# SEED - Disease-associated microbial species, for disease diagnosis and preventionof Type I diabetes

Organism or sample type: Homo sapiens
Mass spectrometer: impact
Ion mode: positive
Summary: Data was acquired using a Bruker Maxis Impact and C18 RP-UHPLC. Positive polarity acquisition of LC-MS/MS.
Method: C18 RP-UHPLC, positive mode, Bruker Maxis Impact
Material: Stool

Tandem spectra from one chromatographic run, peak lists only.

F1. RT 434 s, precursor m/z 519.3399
519.340: 10000
517.838: 105
517.377: 2190
516.834: 574
516.331: 983
333.196: 107
251.036: 88
177.115: 201
144.080: 107
133.088: 337
89.061: 238

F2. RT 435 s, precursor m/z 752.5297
752.529: 3523
751.526: 10000

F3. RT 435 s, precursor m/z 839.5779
839.579: 10000
837.562: 131
133.089: 63

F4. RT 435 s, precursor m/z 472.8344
471.334: 3496
471.294: 1908
470.295: 1771
450.792: 2285
450.296: 4955
448.244: 1606
375.205: 2835
333.193: 2946
289.166: 1835
277.098: 3772
251.086: 4221
240.118: 1615
233.075: 2642
207.057: 2165
177.116: 5146
166.092: 2532
144.080: 2358
133.089: 9154
89.061: 10000
85.104: 2047
71.086: 1908

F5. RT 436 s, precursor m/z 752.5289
752.529: 3582
751.526: 10000

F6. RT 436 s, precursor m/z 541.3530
541.353: 10000
539.849: 89
539.347: 246
538.847: 516
538.344: 858
487.367: 67
447.234: 51
377.219: 70
333.192: 130
289.167: 77
277.097: 68
251.085: 50
188.107: 50
177.114: 192
166.093: 111
144.080: 167
133.089: 276
89.062: 272
85.104: 62

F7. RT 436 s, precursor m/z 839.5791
839.579: 10000
837.563: 175
133.089: 68

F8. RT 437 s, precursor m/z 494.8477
493.315: 1770
492.305: 1588
481.265: 1324
472.302: 1921
377.218: 1230
375.203: 1381
333.190: 3027
289.164: 2155
277.101: 1999
251.085: 1973
221.142: 1796
177.116: 5684
166.093: 2528
155.013: 10000
144.080: 3852
133.089: 9164
98.986: 4376
89.061: 7754
85.104: 1428
71.087: 1381

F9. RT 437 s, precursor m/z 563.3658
563.367: 10000
561.404: 9497
560.860: 540
560.359: 823

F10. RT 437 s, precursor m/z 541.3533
541.353: 10000
539.347: 300
538.848: 589
538.345: 863
516.328: 65
487.368: 58
447.228: 59
377.218: 90
375.206: 61
333.194: 119
296.196: 54
289.167: 87
233.072: 64
221.143: 63
188.107: 90
177.116: 225
166.095: 122
144.079: 162
133.088: 389
103.040: 51
89.061: 372
85.104: 57

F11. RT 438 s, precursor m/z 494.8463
493.334: 1523
492.310: 1966
481.269: 1951
472.302: 2182
377.223: 1775
375.208: 1573
333.194: 2951
289.168: 2534
277.100: 2761
251.083: 1393
221.142: 1755
207.058: 1821
177.116: 6810
166.093: 2132
155.013: 8008
144.080: 4283
133.088: 10000
98.987: 2620
89.061: 9374
85.102: 1498
71.086: 1473

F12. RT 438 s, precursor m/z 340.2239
340.224: 10000
321.127: 660
319.216: 188
318.714: 374
318.211: 1790
303.119: 271
301.212: 165
296.699: 255
295.110: 313
278.101: 317
277.103: 1881
275.196: 168
274.189: 183
259.090: 145
257.182: 147
252.173: 305
252.088: 241
251.084: 2164
249.123: 483
234.078: 166
233.073: 1942
227.108: 528
225.070: 438
207.057: 2042
207.029: 165
205.095: 336
189.047: 605
183.079: 573
181.043: 587
163.079: 765
163.031: 657
161.069: 754
148.061: 198
145.020: 398
105.037: 494
100.991: 161

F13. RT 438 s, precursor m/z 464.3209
464.318: 1698
461.295: 2133
451.212: 920
450.362: 864
439.269: 1885
435.198: 823
433.292: 823
433.199: 2395
431.288: 1268
415.277: 1759
415.189: 2491
389.260: 1991
377.221: 864
375.205: 955
345.238: 1440
333.194: 1344
318.213: 1703
296.198: 960
289.164: 1228
283.181: 1379
277.101: 1769
252.171: 823
251.082: 2703
233.074: 1743
207.057: 1703
177.116: 3972
166.095: 778
165.094: 7134
133.089: 10000
107.072: 738
89.061: 9814
85.103: 2678
71.087: 1122

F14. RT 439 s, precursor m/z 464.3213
461.290: 756
447.196: 748
439.772: 881
439.265: 1929
433.289: 881
433.199: 2094
419.233: 870
416.283: 941
415.280: 1782
415.187: 2502
397.179: 752
389.266: 748
377.217: 1122
345.236: 933
333.196: 1315
318.216: 1409
301.211: 878
289.168: 2286
283.182: 944
277.099: 1396
274.183: 1047
252.176: 873
251.084: 1453
233.072: 1141
221.143: 795
207.058: 937
177.116: 3350
166.097: 1649
165.094: 10000
163.030: 826
144.080: 862
133.089: 9146
89.062: 9380
85.104: 2306
71.087: 1063

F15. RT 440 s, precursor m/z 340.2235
340.224: 10000
321.127: 1279
319.213: 217
318.712: 411
318.210: 1531
303.114: 293
298.275: 183
296.199: 209
295.113: 231
278.102: 190
277.099: 2456
275.195: 235
274.188: 185
259.090: 426
252.088: 407
251.085: 3264
249.121: 580
234.074: 416
233.074: 1644
227.108: 1051
225.069: 692
207.057: 2390
205.097: 423
189.047: 1044
183.081: 872
181.043: 908
174.074: 281
163.078: 568
163.031: 1248
161.067: 713
148.060: 207
145.020: 661
139.057: 217
105.036: 1199
100.992: 190
89.062: 216

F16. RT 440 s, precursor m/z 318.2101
318.211: 10000
303.118: 443
296.696: 218
296.198: 1418
295.113: 214
278.104: 204
277.100: 2529
275.191: 304
274.186: 308
252.089: 512
251.084: 4417
233.075: 2230
227.108: 997
225.070: 731
208.060: 210
207.058: 3125
205.096: 1213
196.090: 210
189.047: 1403
187.030: 204
183.080: 1217
181.041: 1155
163.031: 847
161.068: 1549
160.061: 181
150.067: 735
149.063: 782
145.020: 562
139.054: 341
119.005: 457
106.037: 208
105.036: 383
100.993: 256

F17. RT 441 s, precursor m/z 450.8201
437.241: 1870
428.777: 2826
428.279: 7104
389.258: 1634
377.223: 1850
365.152: 2642
333.193: 3935
321.126: 3360
303.115: 1932
296.200: 1850
289.166: 2406
277.102: 7607
271.136: 1644
262.130: 1531
251.086: 7109
240.114: 2168
233.074: 5458
221.142: 1829
218.105: 2220
207.057: 4121
177.115: 4954
166.095: 2251
133.088: 10000
97.103: 1716
89.060: 8460
87.044: 1777
85.102: 1541

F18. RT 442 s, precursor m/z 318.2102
318.211: 10000
303.118: 442
301.208: 232
296.699: 351
296.198: 1072
295.117: 235
278.102: 312
277.101: 2205
259.089: 290
255.074: 203
252.172: 221
252.090: 366
251.084: 3611
234.075: 212
233.073: 2240
228.111: 286
227.108: 1096
225.069: 659
207.058: 2939
205.094: 1637
196.089: 246
189.046: 1081
183.080: 1409
181.042: 1440
163.032: 1197
161.067: 1438
150.067: 730
149.062: 569
148.059: 759
145.018: 578
139.058: 362
121.106: 219
119.001: 331
106.038: 337
105.036: 489
95.084: 295

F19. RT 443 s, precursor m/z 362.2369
362.237: 10000
347.148: 282
345.232: 208
341.226: 162
340.725: 486
340.224: 1115
321.126: 952
318.224: 194
303.113: 295
296.199: 183
278.100: 138
277.099: 1478
275.192: 193
274.185: 288
271.133: 391
259.088: 133
252.087: 160
251.083: 2261
249.121: 338
234.071: 131
233.074: 1693
227.108: 343
225.066: 310
207.058: 1827
205.095: 668
196.092: 222
189.047: 479
183.081: 762
181.041: 456
163.031: 755
161.066: 503
152.068: 130
145.086: 134
145.020: 243
139.056: 157
105.035: 190

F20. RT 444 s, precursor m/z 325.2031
325.205: 10000
269.143: 1495
251.082: 381
233.073: 376
179.009: 420
161.072: 531
133.104: 564
121.102: 371

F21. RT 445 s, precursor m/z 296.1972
296.198: 10000
278.109: 320
277.101: 3076
275.193: 331
274.184: 908
259.091: 309
257.177: 284
252.169: 243
252.087: 541
251.084: 5400
234.077: 232
233.074: 3181
225.069: 814
207.057: 5332
205.094: 2189
204.087: 254
193.038: 254
190.054: 254
189.047: 1410
183.082: 2246
181.040: 2386
163.031: 2751
161.067: 2456
160.063: 290
148.059: 453
145.019: 960
139.055: 872
137.015: 315
133.104: 248
119.005: 502
100.993: 695
95.087: 356

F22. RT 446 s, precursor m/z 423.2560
237.056: 488
199.003: 1552
181.995: 440
180.993: 10000
162.982: 3340
152.998: 4280
134.987: 1129

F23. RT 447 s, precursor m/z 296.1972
296.198: 10000
281.091: 253
279.106: 284
278.102: 529
277.101: 3254
275.191: 399
274.184: 1526
259.088: 626
257.179: 321
252.172: 399
252.088: 545
251.084: 5977
234.079: 410
233.074: 3586
225.069: 1168
208.059: 295
207.059: 4780
205.095: 1792
205.042: 289
189.047: 1912
183.083: 2803
181.041: 2076
174.079: 258
163.031: 2347
161.067: 3140
161.015: 316
148.057: 407
145.020: 1020
139.051: 441
137.014: 279
126.046: 566
119.005: 712
100.995: 709

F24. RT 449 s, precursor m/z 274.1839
274.183: 4082
267.034: 1393
257.050: 2554
251.085: 5479
249.024: 848
246.993: 816
244.977: 1265
239.038: 1115
233.073: 3477
228.982: 10000
226.966: 2479
225.070: 1337
210.972: 8213
208.956: 1462
207.058: 6987
200.986: 1102
192.961: 4370
190.966: 743
189.048: 2751
183.081: 4180
182.978: 687
181.042: 1858
174.949: 1644
172.953: 779
164.964: 674
163.031: 3777
161.068: 3628
154.945: 1632
148.060: 1543
145.996: 933
145.019: 1737
139.055: 2043
137.014: 897
136.933: 933
126.045: 1442
119.004: 1187

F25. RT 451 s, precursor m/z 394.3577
391.760: 1925
377.330: 1321
355.221: 1359
207.057: 1339
195.126: 8735
177.117: 2177
151.099: 3274
133.088: 9155
127.152: 856
107.070: 1154
99.116: 902
89.061: 10000
87.046: 884
85.103: 1804

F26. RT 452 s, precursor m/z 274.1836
274.184: 4966
252.171: 562
251.084: 6934
233.074: 3064
228.983: 581
225.068: 2047
210.972: 621
207.058: 10000
207.025: 568
205.045: 502
189.048: 2920
189.025: 641
183.081: 5820
182.071: 885
181.041: 3645
163.031: 5708
161.067: 4260
160.060: 522
151.081: 892
148.060: 938
145.020: 1433
139.055: 2905
137.016: 648
135.053: 793
126.046: 898
119.003: 1770
100.991: 627

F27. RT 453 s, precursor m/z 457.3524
457.354: 10000
455.343: 320
454.305: 99
437.348: 93
415.274: 52
399.313: 160
247.173: 86
233.155: 117
229.163: 234
207.177: 210
189.166: 98
135.119: 51

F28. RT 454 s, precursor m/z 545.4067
545.407: 10000
543.391: 174
503.330: 109
487.366: 112

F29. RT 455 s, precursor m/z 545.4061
545.406: 10000
543.390: 254
543.338: 52
503.332: 83
487.364: 138

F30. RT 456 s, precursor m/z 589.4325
589.433: 10000
587.418: 276
551.338: 54
547.357: 112
